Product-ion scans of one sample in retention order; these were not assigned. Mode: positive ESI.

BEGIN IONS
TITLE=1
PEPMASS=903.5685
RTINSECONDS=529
460.2202 128
492.2479 109
515.2404 108
519.2385 196
520.2429 414
521.2489 159
548.2766 84
575.2656 358
576.2694 134
593.2762 88
606.2826 427
607.2872 183
661.3029 355
662.3054 191
885.5570 140
886.5622 205
887.5739 104
903.5685 999
END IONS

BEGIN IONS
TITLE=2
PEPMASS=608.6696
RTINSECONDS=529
207.0806 20
211.0751 36
221.0935 25
283.2511 32
296.3199 241
297.3309 30
300.3159 31
352.3860 200
353.3903 51
356.3839 25
590.6616 102
591.6595 23
605.3560 26
605.4942 30
606.3737 23
606.5243 28
606.6571 59
608.6692 999
END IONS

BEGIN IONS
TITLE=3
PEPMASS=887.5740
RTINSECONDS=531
459.2097 19
515.2404 19
575.2643 43
576.2824 11
591.2598 30
592.2696 23
593.2736 54
594.2735 11
608.2631 17
609.2827 18
827.5434 30
828.5599 20
870.5775 21
885.5471 31
887.5721 999
END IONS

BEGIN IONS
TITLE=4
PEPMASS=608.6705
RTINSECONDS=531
123.0142 34
282.3096 21
296.3205 198
297.3258 47
300.3166 31
311.2786 24
340.3842 33
352.3842 268
353.3896 101
590.6611 48
591.6532 39
605.4042 46
605.4983 24
606.3304 23
606.5199 26
606.5583 32
606.6580 45
608.6691 999
END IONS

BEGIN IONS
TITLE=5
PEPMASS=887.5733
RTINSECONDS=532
515.2432 10
533.2451 18
575.2646 38
576.2623 21
591.2687 16
592.2714 13
593.2776 37
594.3027 10
609.2780 8
610.2781 8
827.5427 35
828.5510 25
829.5551 8
855.5306 12
869.5745 10
870.5588 11
885.5560 18
887.5726 999
END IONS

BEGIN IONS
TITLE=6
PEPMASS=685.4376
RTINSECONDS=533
237.0952 46
239.0797 23
264.2569 37
282.2669 112
295.1454 25
300.2818 30
649.6275 30
666.6414 60
667.6469 22
682.5742 22
683.5146 24
683.5845 58
683.6329 49
685.4371 999
END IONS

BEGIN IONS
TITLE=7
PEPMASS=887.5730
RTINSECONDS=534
459.2019 6
515.2391 17
516.2493 7
517.2561 6
533.2554 12
534.2541 6
547.2634 6
575.2608 20
576.2654 12
591.2557 15
592.2681 17
593.2724 33
594.2799 10
609.2748 15
827.5502 34
828.5502 17
885.5588 22
887.5739 999
END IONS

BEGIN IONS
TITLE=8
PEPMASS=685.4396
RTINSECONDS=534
264.2531 47
282.2668 119
300.2718 28
648.6226 27
666.6443 100
667.6461 44
682.5500 26
683.4211 38
683.5629 32
683.6182 61
685.4398 999
END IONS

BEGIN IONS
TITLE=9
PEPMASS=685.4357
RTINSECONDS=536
123.0149 30
265.2564 29
282.2652 49
300.2791 48
666.6410 82
667.6478 40
683.3614 34
683.4526 25
683.5536 32
683.6300 47
685.4354 999
END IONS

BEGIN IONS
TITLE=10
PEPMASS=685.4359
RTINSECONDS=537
234.0997 37
235.0830 32
237.0923 36
251.1108 31
264.2544 55
265.2389 61
282.2645 101
283.2687 44
300.2723 32
666.6372 101
683.4188 40
683.5483 76
683.6224 68
685.4388 999
END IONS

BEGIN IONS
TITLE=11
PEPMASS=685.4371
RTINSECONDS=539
95.0543 28
252.2540 42
282.2699 107
300.2778 71
353.1434 27
648.6251 34
666.6399 76
667.6445 39
682.2766 34
682.5484 30
683.3724 45
683.4415 48
683.5853 75
685.4377 999
END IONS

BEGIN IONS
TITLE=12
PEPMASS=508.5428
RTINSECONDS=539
102.0617 20
193.0680 16
207.0823 17
228.2208 20
239.2254 18
249.0935 21
256.2493 197
257.2523 21
279.1447 28
282.3051 22
283.2515 162
284.2845 21
296.3192 33
505.4364 16
506.3859 20
508.5424 999
END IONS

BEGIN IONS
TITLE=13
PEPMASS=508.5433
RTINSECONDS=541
123.0144 18
228.2134 19
256.2517 227
257.2552 20
274.2614 43
277.1271 17
283.2510 109
284.2750 29
296.3213 27
307.1398 17
311.2891 20
505.3320 16
506.4706 22
508.5428 999
END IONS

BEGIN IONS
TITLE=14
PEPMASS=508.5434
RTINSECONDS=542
205.0674 13
223.0759 13
256.2502 137
257.2548 14
282.2993 14
283.2515 98
284.2558 31
284.2857 39
296.3207 28
438.1897 13
505.3218 13
506.4733 14
508.5440 999
END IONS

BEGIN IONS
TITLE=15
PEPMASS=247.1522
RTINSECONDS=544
107.0337 102
124.0613 999
125.0642 51
148.0641 188
165.0933 79
189.0953 36
END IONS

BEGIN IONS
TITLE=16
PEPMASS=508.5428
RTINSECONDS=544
195.0783 15
235.1136 12
254.2733 30
256.2487 96
257.2560 19
258.2634 14
274.2628 14
282.3025 13
283.2491 56
284.2785 36
285.2907 17
297.3230 23
312.3073 12
381.1898 12
492.5438 13
505.3535 13
506.5601 13
508.5427 999
END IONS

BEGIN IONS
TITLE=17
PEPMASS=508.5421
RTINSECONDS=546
102.0623 15
237.0974 12
254.2677 14
256.2491 113
268.2880 16
283.2514 84
284.2825 75
285.2875 14
296.3212 14
311.2852 12
492.5469 15
508.5421 999
END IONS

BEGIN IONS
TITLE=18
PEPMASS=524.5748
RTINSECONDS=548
80.9155 45
90.9463 47
123.0193 37
268.2860 385
272.2850 47
283.2447 78
296.3204 288
506.5582 117
507.5676 60
522.5969 408
524.5732 999
END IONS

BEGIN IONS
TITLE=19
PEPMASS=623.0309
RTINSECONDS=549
289.9287 42
290.9174 42
291.9288 40
329.9494 38
331.9440 127
351.9532 67
393.9649 206
413.9719 87
415.9676 115
455.9846 173
457.9777 47
475.9918 181
477.9863 326
540.0046 808
541.0068 94
558.0178 253
620.7104 39
623.0332 999
END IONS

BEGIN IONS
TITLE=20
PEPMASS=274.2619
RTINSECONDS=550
88.0453 59
100.0472 69
106.0587 113
148.0627 42
212.2198 62
254.2354 90
256.2470 225
257.2532 41
272.2439 35
274.2607 999
END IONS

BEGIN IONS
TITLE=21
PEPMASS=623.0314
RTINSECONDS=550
287.9328 48
289.9312 50
290.9163 37
331.9448 83
351.9510 93
353.9440 39
393.9642 169
413.9707 125
415.9651 107
455.9825 130
457.9764 63
475.9901 185
477.9847 363
478.9804 38
540.0043 932
541.0077 101
558.0151 261
623.0321 999
END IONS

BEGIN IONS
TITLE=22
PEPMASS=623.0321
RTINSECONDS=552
289.9313 92
290.9157 63
329.9513 46
331.9456 125
351.9514 56
393.9641 234
395.9615 47
413.9706 129
415.9666 145
455.9845 188
457.9797 65
475.9882 184
477.9844 379
478.9838 54
540.0038 902
541.0070 110
558.0146 310
623.0314 999
END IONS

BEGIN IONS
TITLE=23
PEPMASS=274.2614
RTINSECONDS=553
88.0451 110
100.0469 45
106.0580 93
149.0510 34
212.2217 53
254.2332 141
256.2484 151
257.2501 55
272.2455 56
274.2608 999
END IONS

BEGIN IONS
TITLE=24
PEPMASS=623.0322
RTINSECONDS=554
269.9227 43
289.9312 83
309.9415 45
331.9426 106
333.9380 50
351.9522 86
373.9576 50
393.9634 200
413.9728 161
415.9680 128
455.9848 207
457.9831 64
475.9887 203
477.9856 353
540.0045 970
541.0033 105
558.0156 284
623.0320 999
END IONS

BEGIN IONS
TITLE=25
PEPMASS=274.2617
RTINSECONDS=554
88.0466 84
106.0617 38
212.2197 140
230.1237 137
230.2303 57
254.2346 121
256.2495 158
272.1940 56
272.2443 67
274.2618 999
END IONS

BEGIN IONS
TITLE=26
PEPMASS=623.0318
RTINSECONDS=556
289.9322 52
331.9424 79
351.9517 72
353.9470 46
373.9573 42
393.9640 191
395.9584 45
413.9708 129
415.9643 109
455.9841 132
457.9807 55
475.9892 147
477.9852 300
540.0036 700
541.0060 94
558.0166 251
559.0147 36
623.0319 999
END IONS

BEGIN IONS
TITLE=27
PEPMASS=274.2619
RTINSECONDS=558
70.0321 42
88.0444 122
102.0629 61
106.0579 119
212.2257 52
254.2371 117
256.2517 186
257.2523 70
272.2468 65
274.2617 999
END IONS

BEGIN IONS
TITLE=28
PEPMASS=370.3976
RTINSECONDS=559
352.3855 210
368.4171 44
370.3961 999
END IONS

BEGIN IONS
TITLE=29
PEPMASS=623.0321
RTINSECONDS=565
289.9319 56
291.9269 40
329.9475 44
331.9446 119
351.9521 78
353.9467 39
393.9644 245
413.9706 135
415.9648 118
455.9826 188
457.9809 53
475.9904 201
477.9854 337
540.0043 854
541.0087 103
558.0150 317
559.0197 44
623.0319 999
END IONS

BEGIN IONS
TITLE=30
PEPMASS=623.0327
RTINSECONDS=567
289.9307 59
290.9171 55
331.9449 110
333.9403 42
351.9521 82
353.9476 56
393.9644 202
413.9709 128
415.9671 106
455.9836 174
457.9782 59
475.9891 187
477.9860 336
540.0038 898
541.0057 103
558.0164 258
559.0180 39
623.0323 999
END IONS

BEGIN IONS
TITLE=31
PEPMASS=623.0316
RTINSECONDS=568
269.9237 43
289.9310 53
331.9446 126
351.9522 80
373.9582 51
393.9637 210
395.9613 41
413.9718 114
415.9666 133
455.9818 171
457.9788 55
475.9897 231
477.9857 388
478.9846 53
540.0039 955
541.0076 99
558.0149 319
623.0313 999
END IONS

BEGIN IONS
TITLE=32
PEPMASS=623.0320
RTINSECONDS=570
289.9312 59
331.9440 103
351.9518 69
353.9464 37
393.9633 198
395.9602 37
413.9709 127
415.9657 118
455.9823 168
457.9783 65
475.9890 181
477.9852 353
540.0040 884
541.0052 90
558.0163 287
623.0323 999
END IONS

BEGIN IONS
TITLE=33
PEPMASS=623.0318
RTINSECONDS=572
289.9309 55
331.9447 99
351.9528 78
353.9476 38
393.9639 189
413.9707 94
415.9670 121
455.9830 154
457.9783 53
475.9888 169
477.9855 330
478.9846 40
540.0041 859
541.0067 87
558.0156 276
623.0322 999
END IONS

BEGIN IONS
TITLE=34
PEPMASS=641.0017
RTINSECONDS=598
328.4832 205
347.5210 208
602.0231 999
603.0219 343
622.0236 411
END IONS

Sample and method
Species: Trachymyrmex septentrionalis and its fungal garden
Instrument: impact HD
This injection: material: fungus garden; latitude and longitude as deposited: 34.93 N, 79.35 W; extract: dichloromethane:methanol 2:1
Project: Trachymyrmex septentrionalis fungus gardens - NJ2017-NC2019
